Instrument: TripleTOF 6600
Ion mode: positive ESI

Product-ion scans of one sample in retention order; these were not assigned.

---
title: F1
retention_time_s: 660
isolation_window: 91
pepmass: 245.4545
peak_mz: [137.961, 141.956, 149.020, 154.999, 182.959, 190.939, 205.083, 207.030, 208.942, 214.250, 214.915, 217.103, 219.895, 223.061, 223.986, 224.124, 230.888, 238.911, 239.087, 240.911, 258.883, 267.058, 269.956, 270.885, 271.953, 273.952, 279.157, 281.048]
int: [13, 18, 30, 11, 43, 14, 19, 17, 15, 17, 20, 22, 14, 40, 34, 11, 20, 11, 21, 14, 11, 10, 100, 10, 84, 19, 23, 19]

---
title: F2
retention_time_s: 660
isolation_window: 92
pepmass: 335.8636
peak_mz: [214.915, 258.861, 272.878, 281.048, 282.048, 283.047, 293.852, 297.080, 298.082, 299.070, 300.875, 301.139, 302.145, 308.085, 313.902, 314.900, 315.900, 333.203, 335.218, 341.894, 351.207, 354.927, 355.065, 358.889, 360.887, 362.885, 371.100, 371.315]
int: [6, 16, 13, 100, 23, 15, 5, 67, 15, 26, 13, 52, 8, 11, 23, 5, 5, 7, 7, 10, 7, 7, 9, 11, 14, 7, 8, 6]

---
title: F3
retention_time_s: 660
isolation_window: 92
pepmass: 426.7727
peak_mz: [149.019, 214.916, 318.789, 359.790, 363.791, 367.799, 369.800, 371.795, 372.790, 375.779, 385.811, 393.289, 399.343, 403.818, 404.788, 408.783, 413.810, 415.798, 417.799, 421.328, 441.798, 443.802, 445.793, 446.799, 449.787, 450.786, 463.806, 467.801]
int: [16, 17, 16, 20, 22, 28, 20, 51, 30, 17, 20, 19, 28, 23, 40, 20, 21, 18, 18, 25, 61, 30, 69, 23, 100, 27, 18, 34]

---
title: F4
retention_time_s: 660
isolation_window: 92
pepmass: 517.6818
peak_mz: [359.792, 369.799, 371.792, 372.796, 404.790, 413.803, 417.796, 439.802, 441.798, 442.800, 443.797, 444.800, 445.792, 446.796, 447.794, 449.788, 450.787, 453.781, 458.826, 459.807, 460.809, 463.805, 467.799, 482.824, 483.824, 484.823, 486.819, 487.819]
int: [5, 5, 27, 8, 13, 5, 5, 13, 94, 39, 31, 8, 100, 33, 17, 53, 11, 5, 5, 18, 8, 17, 5, 17, 6, 7, 16, 5]

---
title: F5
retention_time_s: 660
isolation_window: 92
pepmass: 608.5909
peak_mz: [214.915, 355.067, 412.859, 442.796, 445.799, 447.789, 472.733, 481.702, 483.764, 484.727, 499.678, 511.720, 518.727, 522.691, 524.677, 526.735, 529.708, 530.735, 534.656, 541.693, 546.668, 553.652, 555.728, 558.728, 559.873, 561.677, 589.717, 610.189]
int: [55, 100, 55, 57, 63, 56, 52, 63, 52, 54, 59, 58, 58, 76, 60, 68, 59, 53, 59, 55, 61, 70, 54, 60, 60, 62, 54, 57]

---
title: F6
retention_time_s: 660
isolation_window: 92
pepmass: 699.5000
peak_mz: [441.814, 474.706, 482.735, 526.791, 544.967, 549.759, 554.731, 564.640, 572.603, 594.665, 596.623, 599.709, 607.651, 608.626, 609.675, 611.679, 614.586, 616.664, 617.726, 619.607, 620.643, 620.762, 638.946, 641.600, 646.691, 650.641, 652.558, 659.684]
int: [54, 71, 52, 51, 63, 58, 66, 53, 75, 93, 55, 60, 72, 55, 61, 55, 100, 53, 89, 70, 53, 75, 51, 51, 51, 60, 74, 58]

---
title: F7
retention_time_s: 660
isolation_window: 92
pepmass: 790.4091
peak_mz: [550.698, 559.574, 561.739, 567.659, 574.674, 583.643, 593.679, 601.578, 633.579, 637.677, 646.567, 652.567, 653.539, 668.582, 670.640, 678.532, 678.677, 683.568, 686.622, 687.660, 692.574, 693.526, 701.610, 703.667, 711.545, 715.590, 728.596, 734.558]
int: [50, 42, 51, 47, 42, 45, 100, 43, 69, 84, 47, 72, 45, 53, 56, 56, 64, 51, 46, 67, 46, 41, 57, 78, 42, 63, 47, 79]

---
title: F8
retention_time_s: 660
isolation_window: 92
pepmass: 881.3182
peak_mz: [600.621, 644.544, 649.665, 652.645, 686.550, 690.608, 700.594, 701.473, 703.684, 709.652, 716.684, 716.748, 719.525, 729.560, 730.505, 739.540, 742.592, 744.568, 746.682, 752.611, 762.859, 763.592, 787.551, 797.899, 799.457, 822.661, 922.019, 1040.564]
int: [66, 98, 68, 61, 55, 71, 55, 63, 71, 60, 80, 72, 100, 64, 65, 65, 73, 61, 65, 74, 58, 74, 63, 76, 76, 68, 68, 58]

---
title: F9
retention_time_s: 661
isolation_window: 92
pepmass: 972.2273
peak_mz: [638.740, 656.700, 682.600, 689.656, 690.700, 747.470, 770.575, 771.539, 775.666, 783.545, 784.432, 794.548, 795.528, 799.490, 800.738, 804.573, 806.519, 824.570, 827.549, 830.727, 840.409, 843.341, 849.548, 866.458, 873.607, 882.608, 908.400, 909.531]
int: [40, 53, 42, 54, 54, 100, 70, 51, 64, 51, 64, 52, 45, 45, 49, 58, 52, 46, 46, 59, 46, 40, 60, 54, 47, 61, 41, 55]

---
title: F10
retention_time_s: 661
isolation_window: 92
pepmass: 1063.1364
peak_mz: [288.926, 750.539, 753.559, 754.561, 776.686, 785.361, 791.525, 805.482, 821.600, 825.667, 826.379, 827.466, 849.558, 857.478, 859.447, 861.534, 869.421, 872.532, 874.551, 889.292, 893.682, 894.435, 901.459, 906.487, 909.552, 940.465, 945.650, 954.618]
int: [68, 51, 66, 51, 100, 74, 67, 53, 46, 53, 46, 54, 46, 47, 74, 62, 63, 90, 55, 71, 72, 72, 64, 72, 64, 73, 49, 74]

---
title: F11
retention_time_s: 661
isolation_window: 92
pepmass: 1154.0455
peak_mz: [663.382, 724.633, 817.501, 821.415, 826.609, 838.554, 854.464, 862.536, 880.488, 882.464, 888.440, 902.456, 915.621, 922.461, 927.416, 928.551, 944.567, 967.541, 979.472, 987.461, 987.562, 1017.364, 1018.261, 1023.499, 1025.427, 1038.320, 1049.524, 1060.344]
int: [67, 47, 66, 58, 100, 59, 64, 68, 52, 86, 69, 70, 61, 62, 53, 62, 53, 54, 82, 68, 82, 74, 56, 46, 84, 75, 85, 47]

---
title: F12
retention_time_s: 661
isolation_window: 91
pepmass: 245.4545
peak_mz: [141.955, 149.020, 154.999, 182.958, 190.936, 205.083, 207.030, 208.942, 214.914, 215.123, 217.103, 219.895, 221.149, 223.059, 223.984, 230.886, 238.912, 239.087, 240.914, 258.882, 267.063, 269.955, 271.183, 271.952, 273.953, 275.886, 279.156, 281.048]
int: [13, 21, 11, 42, 15, 14, 20, 14, 20, 10, 18, 10, 12, 37, 40, 13, 11, 20, 10, 10, 11, 100, 11, 91, 15, 10, 27, 18]
